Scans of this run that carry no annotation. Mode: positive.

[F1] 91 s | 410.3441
{"mass_to_charge": [57.0729, 89.0610, 113.1285, 115.0724, 133.0845, 149.0235, 167.0350, 177.1088, 195.1225, 239.1476, 279.1601, 349.2928, 350.1742, 357.2602, 393.2235, 393.2410, 393.3163, 393.3500],
 "intensity": [6.6, 17.1, 9.8, 6.2, 32.8, 100.0, 15.0, 7.7, 9.7, 71.0, 9.7, 13.0, 19.5, 8.8, 24.9, 9.2, 86.1, 6.9]}

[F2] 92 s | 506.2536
{"mass_to_charge": [69.0364, 85.0316, 105.0700, 111.0421, 119.0520, 121.0617, 249.1101, 365.2695, 369.1692, 383.1251, 383.1396, 489.2242],
 "intensity": [2.9, 2.4, 29.3, 2.7, 3.9, 2.3, 23.0, 11.2, 20.2, 2.5, 4.5, 100.0]}

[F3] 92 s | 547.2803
{"mass_to_charge": [59.0624, 89.0606, 121.0640, 133.0860, 165.0907, 177.1129, 184.0718, 209.1198, 247.2063, 248.2094, 291.2323, 292.2329, 383.1335, 403.2340, 404.2338, 529.3533, 530.3773, 547.2753],
 "intensity": [11.0, 7.2, 5.1, 7.4, 5.2, 5.8, 19.5, 5.0, 5.3, 8.8, 9.2, 14.5, 5.1, 12.4, 23.2, 8.1, 100.0, 62.1]}

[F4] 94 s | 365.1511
{"mass_to_charge": [116.9739, 195.0433],
 "intensity": [11.5, 100.0]}

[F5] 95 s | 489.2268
{"mass_to_charge": [77.0381, 79.0535, 105.0693, 119.0551, 195.0405, 249.1091, 341.1491, 369.1677, 383.1451, 411.1884, 429.0197, 429.1848, 429.1936, 471.3517, 489.2252],
 "intensity": [1.5, 2.3, 31.9, 4.6, 7.1, 5.4, 6.3, 34.7, 8.3, 6.9, 1.8, 8.8, 3.5, 3.7, 100.0]}

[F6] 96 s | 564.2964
{"mass_to_charge": [119.0849, 133.0642, 195.0311, 199.1106, 279.1233, 411.1756, 413.1878, 427.1797, 529.4119, 547.2651, 547.3170, 564.3029],
 "intensity": [38.1, 8.8, 5.2, 2.3, 15.5, 3.3, 14.0, 3.9, 3.7, 100.0, 3.1, 20.0]}

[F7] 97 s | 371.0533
{"mass_to_charge": [59.0628, 71.0865, 116.9697, 121.0687, 129.0545, 195.0354, 227.1290, 228.1251, 228.1382, 232.9789, 268.2627, 293.0105, 310.9987, 328.9984, 353.0367, 353.2661, 354.2616, 371.0547],
 "intensity": [35.8, 11.0, 49.0, 15.8, 11.9, 100.0, 72.8, 15.5, 29.6, 6.0, 21.4, 8.9, 9.2, 18.9, 9.8, 14.7, 4.9, 89.8]}

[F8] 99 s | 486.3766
{"mass_to_charge": [121.0595, 265.2173, 279.2768, 315.1786, 325.3267, 349.3444, 367.1876, 367.3661, 391.3470, 391.3637, 405.3730, 415.3533, 433.3647, 441.3236, 451.3681, 469.3783, 469.3943, 486.3788],
 "intensity": [2.9, 5.8, 6.0, 16.6, 3.2, 3.3, 6.8, 3.4, 7.0, 1.8, 1.8, 26.3, 29.1, 5.6, 17.0, 23.7, 51.4, 100.0]}

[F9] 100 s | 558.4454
{"mass_to_charge": [89.0618, 104.1086, 133.0839, 134.0908, 177.1091, 371.2204, 372.2281, 373.2326, 462.9698, 499.2443, 499.3341, 500.3423, 505.4251, 518.3057, 518.3359, 541.1594, 541.4175, 558.4458],
 "intensity": [6.4, 2.4, 6.2, 3.3, 2.5, 5.4, 18.8, 16.6, 2.9, 2.4, 3.3, 3.6, 2.4, 2.4, 3.6, 2.5, 7.3, 100.0]}

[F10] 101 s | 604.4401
{"mass_to_charge": [104.1084, 133.0867, 184.0729, 261.2220, 305.2466, 447.2581, 519.3220, 528.3460, 546.3539, 587.4154, 604.4386],
 "intensity": [2.6, 2.4, 10.2, 3.0, 5.6, 4.5, 4.4, 4.3, 100.0, 20.3, 87.9]}

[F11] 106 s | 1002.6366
{"mass_to_charge": [104.1076, 184.0760, 459.2427, 496.3344, 497.3474, 510.3553, 518.3214, 519.3160, 534.2961, 616.1656, 754.9836, 808.1835, 991.6693],
 "intensity": [7.3, 3.0, 6.1, 44.0, 2.3, 9.7, 47.7, 5.1, 12.2, 5.1, 6.7, 10.4, 100.0]}

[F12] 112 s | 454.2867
{"mass_to_charge": [62.0629, 149.0248, 241.1539, 260.0694, 282.2790, 293.1815, 313.2741, 393.2350, 419.3488, 436.2804, 436.3324, 437.2713, 437.3598, 454.2931],
 "intensity": [2.2, 5.7, 1.7, 2.4, 13.5, 2.2, 74.6, 3.9, 1.9, 30.0, 1.6, 3.4, 1.9, 100.0]}

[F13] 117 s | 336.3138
{"mass_to_charge": [59.0619, 89.0601, 107.0728, 133.0850, 151.0968, 301.2953, 319.2851, 336.3186],
 "intensity": [2.4, 22.7, 2.1, 7.2, 100.0, 2.6, 33.2, 17.9]}

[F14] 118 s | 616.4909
{"mass_to_charge": [89.0620, 90.0635, 133.0860, 134.0893, 135.0930, 177.1108, 178.1116, 221.1305, 373.2229, 415.2504, 416.2569, 417.2595, 517.2540, 557.1644, 557.2822, 599.4572, 599.4821, 616.4835],
 "intensity": [1.3, 0.9, 5.2, 1.5, 1.3, 2.6, 1.5, 1.0, 1.2, 6.1, 12.9, 11.4, 2.5, 7.9, 1.1, 2.1, 1.5, 100.0]}

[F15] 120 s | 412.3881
{"mass_to_charge": [59.0629, 100.1150, 148.8880, 150.0268, 217.0170, 218.0206, 232.9810, 250.9906, 292.9974, 352.0373, 395.2445, 395.3080, 412.3916],
 "intensity": [81.8, 7.4, 4.3, 2.2, 38.3, 41.4, 8.3, 2.1, 9.8, 10.0, 1.8, 7.0, 100.0]}

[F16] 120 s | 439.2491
{"mass_to_charge": [263.1292, 319.1944, 320.2008, 337.2063, 379.2163, 439.2517],
 "intensity": [3.8, 100.0, 4.8, 16.7, 17.6, 17.6]}

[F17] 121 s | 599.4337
{"mass_to_charge": [59.0621, 184.0762, 319.1946, 337.2047, 599.4347],
 "intensity": [2.2, 2.2, 100.0, 15.2, 71.9]}

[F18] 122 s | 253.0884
{"mass_to_charge": [59.0629, 88.9361, 114.9529, 116.9681, 134.9779, 152.9881, 195.0370, 253.0910],
 "intensity": [36.1, 3.2, 2.7, 62.7, 5.5, 3.2, 100.0, 8.7]}

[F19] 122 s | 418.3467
{"mass_to_charge": [83.0859, 97.1041, 281.2928, 291.2678, 309.2791, 327.2994, 383.3159, 401.3218],
 "intensity": [2.1, 3.1, 3.9, 6.7, 11.0, 4.7, 100.0, 15.9]}

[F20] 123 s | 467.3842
{"mass_to_charge": [59.0622, 168.1748, 195.0399, 233.2215, 272.2412, 273.2598, 319.1982, 396.3229, 404.3527, 409.3744, 409.3887, 414.3322, 416.0359, 432.3515, 450.3518, 467.3818],
 "intensity": [32.2, 1.2, 0.7, 1.4, 1.6, 2.6, 1.7, 1.3, 4.4, 11.7, 7.0, 3.2, 2.6, 2.0, 0.7, 100.0]}

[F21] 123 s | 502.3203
{"mass_to_charge": [89.0581, 104.1070, 133.1010, 195.0354, 405.3542, 441.2308, 443.2521, 443.2904, 459.2501, 485.2764, 485.3541, 502.3246],
 "intensity": [2.2, 4.6, 1.1, 1.7, 1.0, 3.2, 50.7, 1.9, 13.5, 2.0, 2.0, 100.0]}

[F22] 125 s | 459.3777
{"mass_to_charge": [59.0637, 195.0294, 302.0218, 319.1978, 371.1845, 401.1980, 418.1105, 441.3397, 459.3741],
 "intensity": [72.8, 11.6, 3.6, 11.2, 4.0, 8.3, 17.0, 13.1, 100.0]}

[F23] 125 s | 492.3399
{"mass_to_charge": [100.1097, 163.0134, 223.0527, 251.0443, 298.2479, 307.1092, 335.1723, 363.1699, 419.2331, 433.1400, 433.1606, 475.1947, 475.2101, 475.2907, 475.3090, 492.3451],
 "intensity": [5.3, 3.4, 6.6, 30.6, 7.6, 21.5, 4.9, 58.4, 48.0, 1.8, 9.2, 1.9, 3.9, 40.5, 5.8, 100.0]}

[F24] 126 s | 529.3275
{"mass_to_charge": [89.0630, 104.1074, 177.1048, 178.1314, 260.9262, 328.2016, 329.2063, 330.2106, 357.1732, 445.1891, 445.2234, 489.2274, 492.2726, 492.3494, 499.7866, 529.3297],
 "intensity": [2.9, 16.2, 0.8, 3.7, 7.0, 7.9, 15.2, 2.3, 4.7, 5.2, 1.3, 2.7, 2.8, 15.1, 4.2, 100.0]}

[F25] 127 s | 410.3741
{"mass_to_charge": [57.0749, 59.0627, 71.0889, 113.1313, 115.0745, 149.0228, 163.0753, 167.0324, 178.0950, 253.2243, 254.2320, 294.2137, 321.2413, 322.2559, 375.2621, 393.2165, 393.2379, 410.3737],
 "intensity": [1.0, 42.6, 1.1, 1.5, 1.5, 15.3, 1.0, 2.2, 1.1, 0.9, 1.1, 1.2, 1.1, 1.1, 1.0, 2.7, 1.3, 100.0]}

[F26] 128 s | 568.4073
{"mass_to_charge": [104.1075, 184.0724, 374.3004, 492.3451, 510.3534],
 "intensity": [2.6, 15.5, 2.0, 5.6, 100.0]}

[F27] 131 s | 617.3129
{"mass_to_charge": [104.1048, 473.2639, 499.1601, 531.2923, 532.3339, 558.1563, 558.1801, 599.4356, 617.3053],
 "intensity": [2.4, 36.2, 8.8, 3.3, 100.0, 17.1, 7.8, 5.8, 58.9]}

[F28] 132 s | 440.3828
{"mass_to_charge": [89.0612, 90.0643, 133.0859, 134.0918, 135.0910, 177.1101, 178.1203, 180.9846, 196.1229, 239.1501, 240.1526, 241.1548, 320.1998, 380.2189, 387.3320, 405.2665, 423.3608, 440.3841],
 "intensity": [12.5, 4.2, 13.1, 6.4, 5.4, 7.0, 3.4, 2.7, 3.0, 31.4, 53.2, 59.1, 3.5, 1.9, 2.8, 3.4, 54.8, 100.0]}

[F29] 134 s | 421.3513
{"mass_to_charge": [89.0584, 133.0829, 239.1550, 256.9930, 297.9966, 386.3260, 404.1715, 404.2864, 421.3472],
 "intensity": [24.8, 20.2, 90.2, 22.0, 17.2, 14.7, 10.0, 32.6, 100.0]}

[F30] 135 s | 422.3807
{"mass_to_charge": [89.0599, 127.1104, 133.0891, 149.0201, 195.1201, 239.1503, 259.9932, 315.0106, 377.3311, 387.2892, 387.3628, 405.1576, 422.3810],
 "intensity": [1.3, 0.8, 1.2, 3.4, 36.7, 3.2, 3.4, 3.7, 12.2, 1.4, 9.6, 6.3, 100.0]}

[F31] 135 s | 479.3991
{"mass_to_charge": [59.0633, 116.9659, 195.0381, 217.0138, 299.1682, 299.1866, 299.1990, 317.2036, 359.2080, 377.1986, 377.2220, 419.2268, 461.1948, 479.4031],
 "intensity": [20.3, 0.6, 4.3, 2.4, 1.9, 6.9, 8.0, 2.9, 8.6, 3.2, 2.1, 4.4, 1.2, 100.0]}

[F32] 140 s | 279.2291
{"mass_to_charge": [57.0698, 77.0404, 98.9761, 116.9840, 121.0287, 149.0232, 158.9971, 159.0323, 167.0438, 171.0382, 173.0513, 177.0061, 201.0465, 205.0879, 219.0157, 219.0509, 219.0903, 279.2264],
 "intensity": [4.2, 4.1, 77.2, 6.5, 5.4, 100.0, 60.4, 25.7, 5.4, 8.2, 14.3, 8.4, 97.7, 12.1, 7.3, 21.3, 4.1, 12.6]}

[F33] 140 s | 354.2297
{"mass_to_charge": [103.0764, 175.1304, 232.9787, 251.0105, 295.1944, 313.2032, 331.2149, 354.2321],
 "intensity": [9.1, 4.2, 4.8, 3.8, 100.0, 22.5, 4.3, 30.2]}

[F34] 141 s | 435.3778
{"mass_to_charge": [59.0644, 80.9490, 217.0160, 295.1899, 295.2026, 377.2022, 377.2545, 377.2682, 435.3729],
 "intensity": [39.3, 4.0, 2.2, 15.4, 7.7, 34.9, 5.8, 2.9, 100.0]}

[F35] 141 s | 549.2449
{"mass_to_charge": [119.0863, 120.0900, 133.0654, 232.9846, 250.9924, 263.1279, 264.1328, 307.1170, 355.2816, 397.2010, 398.2053, 412.1817, 489.2224, 507.2294, 531.2704, 532.2745],
 "intensity": [23.1, 9.3, 4.4, 5.4, 2.9, 7.6, 5.3, 2.2, 16.9, 2.4, 7.1, 4.5, 23.4, 2.0, 4.0, 100.0]}

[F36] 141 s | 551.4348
{"mass_to_charge": [119.0865, 120.0908, 133.0670, 237.1667, 238.1694, 279.1170, 295.1941, 297.1311, 309.1267, 310.1411, 313.2045, 355.2668, 357.2945, 400.2188, 491.2249, 533.2849, 534.2850, 551.4313],
 "intensity": [17.2, 7.1, 3.1, 7.9, 6.5, 3.9, 100.0, 3.3, 3.5, 5.4, 29.4, 4.4, 8.0, 9.0, 11.2, 5.4, 75.3, 78.5]}

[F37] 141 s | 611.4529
{"mass_to_charge": [278.2274, 280.2291, 281.1816, 295.1924, 296.2284, 313.2043, 331.2180, 355.2121, 356.0613, 373.2254, 491.2421, 551.4346, 558.4539, 569.4407, 576.4796, 594.4572, 594.4820, 611.4608],
 "intensity": [2.9, 3.6, 2.8, 100.0, 3.2, 30.2, 3.4, 6.5, 2.9, 5.2, 2.7, 83.4, 3.4, 9.3, 2.2, 3.0, 2.0, 29.3]}

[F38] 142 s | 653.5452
{"mass_to_charge": [59.0626, 123.0912, 295.1947, 296.1867, 296.2010, 313.2082, 314.2083, 507.2214, 551.4308, 552.4328, 570.4524, 593.2151, 593.4600, 612.4400, 653.5420],
 "intensity": [14.7, 4.0, 15.9, 1.7, 10.5, 4.3, 7.7, 1.1, 6.2, 25.1, 1.1, 2.9, 1.2, 1.2, 100.0]}

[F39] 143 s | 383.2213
{"mass_to_charge": [57.0735, 79.0564, 81.0711, 83.0492, 91.0568, 119.0855, 135.0792, 147.0798, 147.1158, 159.0261, 163.1502, 211.0522, 283.1440, 301.2084, 322.9731, 323.1751, 327.1277, 327.1487],
 "intensity": [5.5, 3.9, 4.6, 10.0, 4.5, 100.0, 7.6, 11.0, 3.9, 5.0, 2.8, 11.0, 8.5, 22.9, 3.9, 9.1, 6.5, 3.9]}

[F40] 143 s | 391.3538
{"mass_to_charge": [59.0616, 71.0906, 116.9651, 121.0335, 149.0235, 167.0293, 167.0408, 177.0857, 195.0350, 196.0411, 197.0359, 217.0086, 217.0273, 279.1512, 328.2575, 331.0519, 373.0523, 391.3539],
 "intensity": [85.1, 2.9, 14.7, 5.7, 95.7, 8.8, 8.9, 6.9, 12.1, 12.1, 26.7, 12.7, 5.1, 31.7, 9.4, 15.7, 13.3, 100.0]}

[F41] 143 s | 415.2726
{"mass_to_charge": [98.9755, 119.0868, 281.1785, 295.1938, 296.2033, 303.0764, 313.2026, 355.2152, 355.2587, 373.2282, 415.2760],
 "intensity": [2.6, 4.7, 2.6, 100.0, 2.0, 3.4, 28.0, 21.2, 2.4, 8.1, 5.4]}

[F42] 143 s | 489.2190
{"mass_to_charge": [59.0668, 146.8774, 148.8905, 190.9355, 195.0315, 232.9818, 250.9986, 294.9953, 295.1996, 387.1181, 466.1190, 489.2242],
 "intensity": [2.8, 2.6, 0.9, 2.0, 4.6, 32.1, 13.8, 6.2, 5.0, 2.9, 6.3, 100.0]}

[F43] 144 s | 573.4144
{"mass_to_charge": [116.9650, 195.0358, 195.0555, 217.0119, 218.0254, 256.9615, 373.2480, 453.1820, 469.1313, 471.1895, 513.1298, 513.1840, 513.2039, 513.2271, 513.3158, 513.3258, 555.4282, 573.4213],
 "intensity": [4.7, 34.9, 4.9, 4.0, 4.8, 10.6, 3.1, 100.0, 7.0, 22.7, 7.3, 4.1, 4.1, 12.6, 6.1, 6.5, 6.3, 62.2]}

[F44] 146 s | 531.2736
{"mass_to_charge": [91.0535, 119.0857, 133.0663, 135.0800, 235.1447, 237.1616, 243.0962, 263.1268, 277.1108, 279.1230, 307.1177, 397.2026, 411.1615, 411.1813, 472.2882, 495.3342, 529.5658, 531.2736],
 "intensity": [1.8, 54.2, 7.8, 1.5, 2.7, 1.8, 2.1, 6.0, 1.2, 1.3, 4.8, 6.6, 2.3, 7.3, 2.7, 1.3, 1.4, 100.0]}

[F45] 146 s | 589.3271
{"mass_to_charge": [59.0624, 395.0695, 531.2626, 587.5394, 589.3235],
 "intensity": [12.5, 0.7, 0.8, 0.7, 100.0]}

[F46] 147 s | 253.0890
{"mass_to_charge": [59.0626, 88.9371, 114.9525, 116.9685, 134.9788, 152.9887, 195.0358, 253.0897],
 "intensity": [40.6, 3.4, 2.7, 72.8, 5.4, 3.0, 100.0, 9.2]}

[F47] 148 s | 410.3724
{"mass_to_charge": [59.0627, 71.0852, 113.1364, 115.0750, 149.0239, 167.0325, 195.0350, 217.0148, 261.1518, 279.1666, 368.1438, 375.2235, 393.2330, 393.2558, 393.3083, 393.3239, 393.3534, 410.3716],
 "intensity": [71.5, 5.7, 4.9, 6.3, 100.0, 11.0, 6.7, 7.1, 12.8, 3.9, 4.4, 4.5, 29.1, 3.8, 6.9, 9.6, 10.3, 96.8]}

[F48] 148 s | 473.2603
{"mass_to_charge": [59.0618, 116.9670, 195.0341, 217.0143, 237.0848, 279.0908, 279.1571, 295.1942, 390.9707, 413.2460, 442.2725, 473.2611],
 "intensity": [36.6, 12.9, 98.0, 16.3, 26.2, 45.9, 8.2, 8.5, 12.2, 7.5, 5.2, 100.0]}

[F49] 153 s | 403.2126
{"mass_to_charge": [59.0614, 217.0117, 321.2090, 343.2014, 403.2119],
 "intensity": [1.2, 0.6, 9.1, 11.9, 100.0]}

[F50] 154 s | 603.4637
{"mass_to_charge": [321.2097, 339.2194, 603.4603],
 "intensity": [100.0, 18.7, 74.5]}

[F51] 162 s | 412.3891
{"mass_to_charge": [59.0631, 100.1107, 133.0658, 150.0255, 193.1803, 214.1753, 217.0153, 218.0221, 232.9816, 293.0017, 293.0247, 352.3114, 353.2635, 412.3900],
 "intensity": [49.0, 1.3, 1.5, 1.6, 2.7, 2.9, 7.7, 6.3, 10.5, 4.5, 3.4, 2.5, 22.2, 100.0]}

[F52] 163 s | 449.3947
{"mass_to_charge": [59.0627, 116.9696, 195.0375, 255.0169, 255.1036, 414.3633, 449.3902],
 "intensity": [44.3, 4.8, 4.1, 9.4, 2.3, 11.8, 100.0]}

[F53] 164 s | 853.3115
{"mass_to_charge": [217.0178, 659.2831, 853.3140],
 "intensity": [31.7, 62.2, 100.0]}

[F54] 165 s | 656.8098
{"mass_to_charge": [337.0241, 338.0270, 394.0885, 525.1731, 526.1801, 527.1863, 581.2401, 582.2419, 583.2443, 584.2460, 637.3011, 638.3062, 639.3076, 640.3114, 654.3253, 656.8058],
 "intensity": [2.3, 2.1, 2.1, 3.0, 4.3, 9.0, 9.0, 9.8, 39.4, 3.7, 19.3, 3.1, 100.0, 8.4, 2.8, 5.1]}

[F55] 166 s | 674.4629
{"mass_to_charge": [219.1729, 267.1228, 323.1852, 327.0727, 379.2474, 415.1748, 433.1847, 471.2383, 489.2457, 527.2996, 545.3085, 583.3597, 601.3693, 639.4204, 639.4500, 657.4307, 657.4496, 674.4586],
 "intensity": [2.2, 23.1, 35.3, 1.7, 3.9, 21.9, 19.8, 22.8, 27.8, 41.2, 58.1, 7.2, 26.3, 5.0, 1.9, 8.9, 3.7, 100.0]}

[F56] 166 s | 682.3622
{"mass_to_charge": [393.0824, 525.1843, 581.2399, 637.3033, 682.3584],
 "intensity": [0.9, 2.0, 11.9, 19.6, 100.0]}

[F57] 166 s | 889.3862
{"mass_to_charge": [59.0627, 195.0370, 253.0896, 695.3577, 889.3751],
 "intensity": [6.4, 22.9, 100.0, 32.7, 24.0]}

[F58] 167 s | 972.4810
{"mass_to_charge": [581.2424, 637.3016, 654.3290, 972.4762],
 "intensity": [13.4, 100.0, 23.3, 20.3]}

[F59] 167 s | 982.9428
{"mass_to_charge": [295.1915, 387.2571, 581.2306, 581.2505, 637.3068, 651.4730, 651.5107, 652.4854, 654.3417, 675.2264, 675.2565, 982.9286],
 "intensity": [3.3, 5.0, 3.0, 6.1, 43.0, 21.5, 3.2, 100.0, 3.2, 4.9, 25.7, 13.9]}

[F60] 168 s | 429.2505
{"mass_to_charge": [295.1945, 309.2084, 313.2038, 369.2296, 411.3443, 429.2516],
 "intensity": [100.0, 3.6, 19.8, 15.1, 2.0, 92.4]}

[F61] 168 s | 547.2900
{"mass_to_charge": [217.0183, 295.1952, 353.2614, 547.2924],
 "intensity": [100.0, 4.3, 6.4, 29.2]}

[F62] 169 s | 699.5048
{"mass_to_charge": [295.1953, 313.2034, 353.2686, 369.2396, 387.2404, 429.2385, 429.2569, 461.2729, 534.3704, 582.2392, 583.2359, 607.4194, 607.4638, 625.4702, 639.1547, 639.3169, 639.4869, 699.5053],
 "intensity": [34.6, 10.4, 3.6, 40.3, 22.9, 2.5, 4.5, 1.8, 3.2, 3.0, 2.3, 2.4, 27.1, 30.0, 3.5, 16.2, 21.7, 100.0]}

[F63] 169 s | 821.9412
{"mass_to_charge": [581.2487, 637.3022, 638.3107, 648.3109, 654.3322, 656.8128, 659.2867, 677.2896, 821.9349],
 "intensity": [17.4, 89.2, 6.1, 3.7, 26.6, 24.2, 100.0, 2.3, 5.9]}

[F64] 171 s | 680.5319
{"mass_to_charge": [231.1436, 239.2352, 240.2398, 313.2759, 314.2744, 315.2721, 315.2927, 331.2838, 332.2856, 333.2913, 348.3095, 349.3156, 350.2573, 350.3175, 387.2385, 515.2737, 515.3983, 663.4562],
 "intensity": [5.1, 19.8, 7.7, 54.2, 58.8, 16.1, 17.7, 80.1, 100.0, 64.4, 45.2, 49.1, 93.4, 23.2, 9.8, 5.7, 69.7, 29.0]}

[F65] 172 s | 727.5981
{"mass_to_charge": [59.0640, 116.9723, 195.0376, 196.0452, 253.0923, 379.2135, 380.2104, 396.9914, 397.2493, 533.2760, 533.4225, 710.5140],
 "intensity": [46.6, 16.1, 100.0, 41.8, 33.2, 5.8, 23.3, 49.6, 35.7, 6.9, 23.0, 23.9]}

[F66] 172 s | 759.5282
{"mass_to_charge": [295.1948, 313.2070, 369.2315, 387.2411, 429.2521, 447.2598, 607.4586, 625.4730, 699.5049, 759.5262],
 "intensity": [20.3, 4.4, 10.5, 5.4, 92.9, 2.5, 8.1, 9.8, 33.2, 100.0]}

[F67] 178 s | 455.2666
{"mass_to_charge": [261.1039, 321.2099, 335.2278, 339.2219, 353.2364, 365.2305, 395.2473, 455.2679],
 "intensity": [2.0, 100.0, 7.9, 14.5, 2.8, 2.8, 15.3, 52.3]}

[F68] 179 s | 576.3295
{"mass_to_charge": [119.0854, 133.0655, 147.1157, 195.0283, 243.1002, 263.1271, 307.1167, 379.2830, 397.2003, 411.1768, 516.1884, 531.2708, 559.2990, 559.3654, 576.3322],
 "intensity": [32.1, 7.5, 4.3, 2.5, 2.2, 13.0, 4.1, 2.6, 16.2, 14.2, 5.5, 100.0, 27.1, 3.2, 44.4]}

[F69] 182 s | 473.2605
{"mass_to_charge": [59.0624, 116.9722, 195.0345, 201.0358, 214.9541, 237.0852, 279.0971, 348.9875, 390.9775, 412.9444, 413.2958, 432.2147, 473.2581],
 "intensity": [19.9, 12.1, 75.4, 5.7, 5.9, 24.7, 33.9, 7.5, 13.2, 2.7, 5.4, 5.6, 100.0]}

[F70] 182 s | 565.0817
{"mass_to_charge": [116.9725, 195.0369, 295.0013, 310.9925, 329.0061, 353.0399, 371.0181, 371.0538, 501.9321, 505.2703, 565.0880],
 "intensity": [2.7, 25.5, 2.0, 5.7, 19.4, 3.4, 2.3, 100.0, 3.5, 3.5, 7.4]}

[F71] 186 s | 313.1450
{"mass_to_charge": [57.0747, 59.0620, 71.0890, 91.0548, 118.0876, 119.0876, 121.0307, 145.0567, 149.0220, 149.0546, 205.0869, 239.0663, 313.1451],
 "intensity": [2.7, 9.0, 3.8, 100.0, 2.9, 4.9, 5.0, 2.2, 91.9, 2.2, 25.0, 5.6, 6.1]}

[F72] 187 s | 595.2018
{"mass_to_charge": [59.0625, 195.0308, 238.9974, 401.1921, 406.3668, 430.3807, 458.0016, 458.1103, 533.1733, 533.2695, 535.1680, 535.2545, 559.4643, 559.4877, 560.4697, 578.4537, 578.4843, 595.2037],
 "intensity": [31.5, 4.8, 10.7, 15.8, 5.3, 4.1, 4.2, 8.5, 8.0, 3.0, 3.0, 4.6, 3.1, 3.1, 24.2, 3.2, 9.5, 100.0]}

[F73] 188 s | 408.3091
{"mass_to_charge": [81.0200, 94.0270, 149.0229, 150.0871, 164.1055, 178.1180, 192.1333, 195.1220, 206.1490, 220.1653, 221.1746, 222.1797, 250.1778, 266.1741, 362.3018, 391.3407, 406.2943, 408.3097],
 "intensity": [13.4, 5.2, 11.3, 4.8, 7.3, 8.3, 7.2, 14.1, 9.9, 5.4, 64.0, 6.2, 100.0, 31.6, 25.8, 13.3, 22.4, 66.6]}

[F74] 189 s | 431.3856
{"mass_to_charge": [116.9681, 134.9810, 152.9884, 173.1308, 181.1635, 195.0346, 199.1984, 209.1529, 209.1752, 228.1962, 237.0821, 244.1898, 244.2063, 244.2583, 321.2097, 395.2370, 395.2515, 431.3841],
 "intensity": [16.5, 5.3, 4.0, 2.9, 3.5, 73.0, 2.9, 4.2, 3.4, 5.8, 100.0, 8.4, 2.8, 2.8, 22.8, 8.4, 3.4, 50.9]}

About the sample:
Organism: Homo sapiens
Sample: method: positive mode QTOF; clinical group: bipolar disorder (type I); material: fasted plasma
Project: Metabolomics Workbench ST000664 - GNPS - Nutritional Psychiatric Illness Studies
